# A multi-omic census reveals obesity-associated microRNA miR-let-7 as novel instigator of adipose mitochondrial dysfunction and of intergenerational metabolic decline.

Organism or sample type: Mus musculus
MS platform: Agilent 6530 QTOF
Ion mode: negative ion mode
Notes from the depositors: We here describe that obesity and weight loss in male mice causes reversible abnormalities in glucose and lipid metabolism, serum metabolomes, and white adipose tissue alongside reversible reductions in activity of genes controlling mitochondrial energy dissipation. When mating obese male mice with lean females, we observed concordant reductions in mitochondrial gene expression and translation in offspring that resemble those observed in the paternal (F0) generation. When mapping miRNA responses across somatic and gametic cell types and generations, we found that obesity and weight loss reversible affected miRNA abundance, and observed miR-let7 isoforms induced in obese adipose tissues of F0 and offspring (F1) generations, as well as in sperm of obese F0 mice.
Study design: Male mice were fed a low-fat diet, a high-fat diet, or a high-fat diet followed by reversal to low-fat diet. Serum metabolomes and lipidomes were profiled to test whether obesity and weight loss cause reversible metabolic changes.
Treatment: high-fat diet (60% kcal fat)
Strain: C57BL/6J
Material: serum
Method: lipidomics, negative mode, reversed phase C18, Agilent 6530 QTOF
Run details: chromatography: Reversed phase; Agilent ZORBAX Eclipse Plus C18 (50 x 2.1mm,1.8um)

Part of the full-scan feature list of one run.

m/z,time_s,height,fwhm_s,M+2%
389.292,70,2.5e3,61,-
236.974,70,1.6e3,23,-
714.363,70,1.1e3,2,-
794.341,70,2.5e3,10,-
352.215,70,1.9e3,29,-
121.034,70,1.7e3,24,-
631.382,71,2.2e3,5,-
734.323,71,1.1e3,8,-
687.389,71,1.1e3,10,-
601.377,71,2.5e3,5,-
435.254,71,1.5e3,9,-
1627.007,71,1.5e3,5,43
584.350,72,3.3e3,7,-
1213.683,72,2.5e3,6,29
1207.667,72,2.3e3,6,34
532.313,72,2.0e3,6,-
219.009,72,1.3e3,3,-
540.331,72,3.3e3,7,-
1100.696,72,1.6e3,8,-
592.308,72,1.3e3,9,-
761.450,72,1.2e3,8,-
1571.016,72,1.1e3,5,-
1295.684,72,1.1e3,7,-
441.269,73,1.8e3,6,-
375.181,73,1.5e3,19,-
876.343,73,1.5e3,12,-
242.973,73,1.2e3,10,-
531.340,73,2.6e3,4,-
303.003,73,1.9e3,20,-
269.093,73,1.5e3,5,-
1157.693,73,1.3e3,9,-
467.288,73,1.2e3,8,-
447.206,73,1.1e3,10,-
143.996,74,1.9e3,4,-
415.306,74,1.5e3,21,-
1594.012,74,3.3e3,5,-
800.361,74,1.9e3,7,-
283.034,74,1.8e3,8,-
441.264,74,1.6e3,11,-
249.979,74,1.4e3,13,-
390.283,75,1.5e3,6,-
319.230,75,1.7e3,6,-
294.182,75,1.6e3,11,-
217.164,75,1.3e3,9,-
202.036,76,1.2e3,6,-
717.422,76,1.5e3,11,-
235.172,77,3.2e3,7,-
197.052,77,2.1e3,52,-
413.272,77,1.6e3,4,-
247.174,77,1.3e3,7,-
239.125,77,1.1e3,9,-
113.074,77,3.1e3,12,-
225.011,77,1.8e3,4,-
219.004,77,1.6e3,5,-
365.266,77,1.5e3,6,-
203.030,77,1.2e3,3,-
513.323,78,3.1e3,11,-
377.231,78,1.5e3,7,-
512.326,78,1.2e3,7,-
598.372,78,2.5e3,6,-
221.023,78,2.1e3,8,-
303.003,78,1.7e3,9,-
401.138,78,1.6e3,16,-
625.330,78,1.4e3,7,-
255.013,78,1.4e3,11,-
158.940,78,1.3e3,17,-
224.027,79,2.6e3,24,-
337.235,79,1.5e3,10,-
565.183,79,1.1e3,5,-
634.338,80,1.6e3,9,-
820.356,80,1.8e3,9,-
1183.710,80,1.1e3,5,-
1101.708,81,3.3e3,5,27
506.326,81,2.8e3,8,-
219.007,81,1.5e3,7,-
233.026,81,1.4e3,2,-
581.623,81,1.3e3,3,-
514.326,81,1.3e3,10,-
583.363,81,2.2e3,12,-
269.095,81,1.9e3,2,-
826.371,81,1.7e3,9,-
203.031,81,1.1e3,5,-
299.261,81,2.1e3,14,-
739.355,81,1.8e3,8,-
363.177,81,1.4e3,6,-
902.358,81,1.3e3,10,-
640.378,81,1.2e3,15,-
283.039,82,1.5e3,19,-
321.004,82,1.1e3,13,-
96.971,83,1.2e3,48,-
225.009,83,2.3e3,7,-
673.396,83,1.8e3,12,-
422.135,83,1.3e3,13,-
221.020,84,2.2e3,2,-
630.377,84,1.9e3,15,-
376.100,84,1.2e3,3,-
291.011,84,2.2e3,49,-
157.085,84,1.1e3,7,-
181.014,84,1.1e3,6,-
560.299,85,1.9e3,6,-
983.002,85,1.2e3,7,-
468.302,85,1.2e3,9,-
233.030,86,1.8e3,5,-
423.147,86,1.2e3,5,-
629.369,86,2.3e3,16,-
354.219,87,1.3e3,3,-
425.272,88,2.5e3,12,-
536.264,88,2.2e3,7,-
337.231,88,1.2e3,6,-
538.349,88,1.1e3,5,-
454.267,88,2.7e3,8,-
233.028,89,2.1e3,6,-
650.369,89,1.2e3,9,-
155.008,89,1.7e3,6,-
171.097,90,1.2e3,3,-
456.997,90,2.0e3,35,-
240.976,90,1.4e3,5,-
319.229,90,1.1e3,8,-
233.032,91,1.9e3,5,-
423.151,91,1.6e3,13,-
422.147,91,1.4e3,9,-
202.034,92,1.1e3,4,-
224.027,92,2.1e3,19,-
551.032,93,1.6e3,29,-
627.019,93,1.8e3,26,-
151.003,94,1.5e3,4,-
436.285,94,1.5e3,6,-
455.283,94,1.3e3,9,-
61.991,94,3.2e3,26,-
159.979,94,2.1e3,22,-
203.028,94,1.1e3,6,-
353.204,95,2.2e3,5,-
309.178,95,2.8e3,17,-
146.972,95,1.2e3,2,-
378.101,95,1.1e3,18,-
376.103,96,1.8e3,25,-
195.083,96,1.3e3,2,-
566.382,96,1.9e3,7,-
101.005,97,2.3e3,38,-
331.192,97,1.9e3,6,-
703.004,97,1.2e3,23,-
491.283,97,1.1e3,6,-
585.348,98,2.3e3,15,-
382.296,98,1.8e3,5,-
379.250,98,1.2e3,7,-
174.004,98,2.5e3,25,-
213.187,98,2.2e3,6,-
337.226,98,1.5e3,16,-
379.245,98,1.1e3,6,-
361.167,98,1.1e3,6,-
389.194,99,2.1e3,6,-
277.184,99,1.1e3,3,-
209.007,99,1.4e3,39,-
155.004,100,2.2e3,21,-
541.323,100,1.8e3,7,-
401.141,100,1.5e3,5,-
283.035,100,1.2e3,4,-
740.374,100,1.2e3,3,-
500.176,100,1.1e3,24,-
113.074,101,3.3e3,34,-
233.030,101,2.5e3,18,-
255.014,101,1.5e3,10,-
349.242,101,1.1e3,8,-
374.995,101,2.6e3,92,-
746.384,101,1.3e3,5,-
221.019,102,1.7e3,7,-
401.136,102,1.6e3,9,-
423.145,103,1.5e3,8,-
359.000,103,1.4e3,29,-
448.179,103,1.2e3,15,-
353.206,103,1.8e3,12,-
146.975,103,1.5e3,10,-
500.182,103,1.1e3,2,-
197.966,104,2.2e3,21,-
621.002,104,1.3e3,26,-
539.000,105,1.7e3,34,-
423.274,105,1.7e3,7,-
130.947,105,1.4e3,21,-
687.406,105,1.3e3,4,-
541.320,106,2.0e3,10,-
355.227,107,2.3e3,6,-
430.162,107,1.2e3,5,-
355.230,107,2.2e3,4,-
340.127,107,2.1e3,30,-
231.056,107,1.1e3,2,-
219.006,108,1.6e3,7,-
253.033,108,1.9e3,8,-
823.370,108,1.5e3,12,-
905.370,108,1.2e3,13,-
764.438,108,1.1e3,8,-
195.085,109,1.7e3,9,-
1269.745,109,2.6e3,8,-
292.032,109,2.4e3,20,-
155.007,109,1.7e3,4,-
337.236,109,1.4e3,6,-
559.339,109,1.4e3,4,-
419.259,109,1.2e3,10,-
560.335,110,1.9e3,10,-
1263.728,110,1.7e3,7,-
561.343,110,1.4e3,7,-
375.182,110,1.3e3,15,-
203.031,110,1.3e3,16,-
357.211,110,1.1e3,5,-
642.398,110,2.7e3,8,-
475.212,110,2.6e3,19,-
568.363,110,2.2e3,8,-
463.287,110,1.8e3,10,-
586.377,110,1.6e3,9,-
584.576,110,1.6e3,4,-
620.333,110,1.5e3,7,-
240.977,110,1.4e3,5,-
829.390,110,1.3e3,13,-
1264.722,110,1.2e3,5,-
1352.750,110,1.2e3,7,-
357.206,110,1.1e3,4,-
449.152,110,1.1e3,9,-
822.371,111,3.4e3,10,-
612.389,111,2.6e3,7,-
275.204,111,2.3e3,6,-
1630.098,111,2.1e3,5,24
303.003,111,1.5e3,21,-
419.254,111,1.3e3,7,-
1629.099,111,2.0e3,5,-
269.091,111,1.6e3,10,-
680.364,111,1.2e3,9,-
643.390,112,2.1e3,11,-
181.012,112,1.9e3,10,-
762.355,112,1.4e3,10,-
301.006,112,2.8e3,17,-
904.373,112,2.1e3,14,-
415.308,112,2.0e3,53,-
1351.746,112,1.5e3,8,-
171.136,112,1.4e3,15,-
640.344,112,1.3e3,8,-
240.979,113,1.5e3,5,-
300.009,113,1.5e3,18,-
352.218,113,1.4e3,5,-
501.259,113,1.1e3,10,-
225.006,113,3.2e3,33,-
910.389,113,1.6e3,14,-
828.388,114,3.1e3,13,-
333.207,114,2.6e3,6,-
283.035,114,1.7e3,20,-
559.347,114,1.4e3,6,-
556.331,114,2.0e3,15,-
461.296,114,1.8e3,7,-
437.291,115,2.9e3,5,-
497.293,115,1.4e3,14,-
223.141,115,1.3e3,8,-
926.359,115,1.1e3,7,-
640.339,115,1.1e3,4,-
400.149,115,3.2e3,99,-
335.035,115,1.7e3,10,-
224.026,116,2.4e3,11,-
195.088,116,1.9e3,5,-
511.364,116,1.9e3,8,-
253.034,116,1.6e3,24,-
202.035,116,1.3e3,9,-
720.412,116,1.1e3,7,-
422.137,116,1.6e3,14,-
373.013,116,1.6e3,33,-
644.318,116,1.3e3,5,-
335.038,117,1.5e3,22,-
217.125,117,2.2e3,11,-
299.205,118,1.9e3,6,-
151.001,118,1.9e3,56,-
306.029,118,1.8e3,29,-
805.988,118,1.2e3,13,-
181.008,118,1.2e3,3,-
359.002,118,1.1e3,12,-
277.188,119,1.4e3,11,-
293.052,119,1.1e3,3,-
240.977,119,1.1e3,16,-
482.154,119,1.2e3,38,-
431.177,119,1.2e3,9,-
401.138,120,2.0e3,17,-
629.193,120,1.1e3,8,-
239.203,120,1.9e3,12,-
255.014,120,1.4e3,12,-
225.004,121,3.0e3,5,-
233.030,121,2.3e3,44,-
155.003,121,1.7e3,14,-
421.261,122,1.2e3,4,-
333.205,122,1.2e3,7,-
202.030,122,1.1e3,7,-
132.870,122,1.5e3,43,-
291.010,123,1.8e3,12,-
703.004,123,1.3e3,49,-
337.232,123,1.2e3,4,-
282.254,123,1.2e3,41,-
221.019,124,1.7e3,3,-
113.074,124,3.3e3,54,-
61.991,125,3.3e3,53,-
543.304,125,1.2e3,5,-
255.016,125,1.2e3,3,-
146.975,125,1.2e3,7,-
224.030,125,2.1e3,3,-
385.191,126,1.2e3,7,-
631.200,126,1.1e3,6,-
500.176,126,1.4e3,35,-
599.361,126,1.2e3,10,-
473.213,127,2.6e3,6,-
312.183,127,1.3e3,5,-
555.212,127,1.2e3,5,-
225.007,127,2.7e3,20,-
146.974,127,1.2e3,6,-
269.087,127,1.1e3,5,-
121.034,128,1.6e3,72,-
358.998,128,1.4e3,5,-
134.867,128,1.7e3,40,-
376.103,129,2.2e3,40,-
197.052,130,1.5e3,17,-
401.141,130,1.5e3,6,-
283.038,131,1.4e3,7,-
171.099,131,1.3e3,5,-
299.256,131,1.2e3,6,-
292.024,131,1.2e3,5,-
311.170,131,1.1e3,3,-
146.976,133,1.4e3,6,-
202.033,133,1.1e3,11,-
217.125,134,2.1e3,6,-
155.005,134,1.7e3,12,-
359.000,135,1.3e3,4,-
299.261,135,2.1e3,7,-
300.012,135,1.5e3,35,-
423.149,135,1.5e3,12,-
234.980,136,1.1e3,8,-
221.014,136,1.7e3,11,-
401.137,136,1.6e3,65,-
435.208,136,1.3e3,8,-
511.365,137,1.1e3,5,-
375.184,137,1.1e3,34,-
362.198,137,1.1e3,8,-
197.966,137,2.6e3,27,-
523.229,137,1.7e3,6,-
422.144,137,1.7e3,19,-
621.002,137,1.6e3,30,-
301.007,139,1.4e3,22,-
383.223,139,2.2e3,7,-
158.941,139,1.9e3,35,-
423.146,139,1.5e3,4,-
321.004,139,1.1e3,25,-
555.339,139,1.1e3,10,-
255.016,140,1.2e3,3,-
381.236,140,1.1e3,3,-
224.027,141,2.2e3,17,-
265.215,141,1.3e3,6,-
171.099,141,1.1e3,6,-
292.030,141,1.2e3,3,-
221.020,143,1.5e3,7,-
422.151,143,1.3e3,2,-
403.125,143,1.2e3,38,-
234.978,143,1.2e3,65,-
217.125,144,2.0e3,12,-
597.394,144,1.5e3,10,-
223.144,144,1.2e3,5,-
203.030,144,1.1e3,21,-
224.030,145,2.1e3,3,-
411.208,145,2.5e3,2,-
389.194,145,2.4e3,8,-
338.203,145,1.7e3,5,-
533.293,145,1.6e3,8,-
807.436,145,1.4e3,8,-
793.317,145,1.3e3,8,-
657.216,145,1.2e3,8,-
525.261,145,1.2e3,7,-
581.232,146,1.9e3,7,-
493.212,146,1.7e3,9,-
430.159,146,1.4e3,86,-
209.006,146,1.2e3,17,-
563.285,146,1.1e3,10,-
523.262,146,2.5e3,8,-
391.262,146,2.3e3,7,-
953.597,146,2.1e3,6,43
711.316,146,2.1e3,8,-
585.349,146,1.7e3,11,29
171.102,146,1.5e3,6,-
806.441,146,1.5e3,8,-
741.510,146,1.4e3,7,-
575.218,146,1.2e3,7,-
351.204,146,1.1e3,7,-
321.208,146,1.1e3,7,-
805.987,147,1.4e3,28,-
983.013,147,1.1e3,15,-
454.120,147,1.8e3,49,-
806.435,148,1.6e3,7,-
563.293,148,1.1e3,9,-
221.013,148,1.4e3,4,-
225.006,149,2.2e3,25,-
464.315,150,1.2e3,6,-
218.937,150,1.2e3,7,-
283.040,150,1.3e3,3,-
422.146,151,1.8e3,14,-
202.035,151,1.1e3,4,-
423.152,151,1.9e3,20,-
655.422,152,2.4e3,7,-
338.210,152,1.2e3,6,-
621.002,152,1.7e3,21,-
195.089,152,1.4e3,7,-
300.015,152,1.4e3,4,-
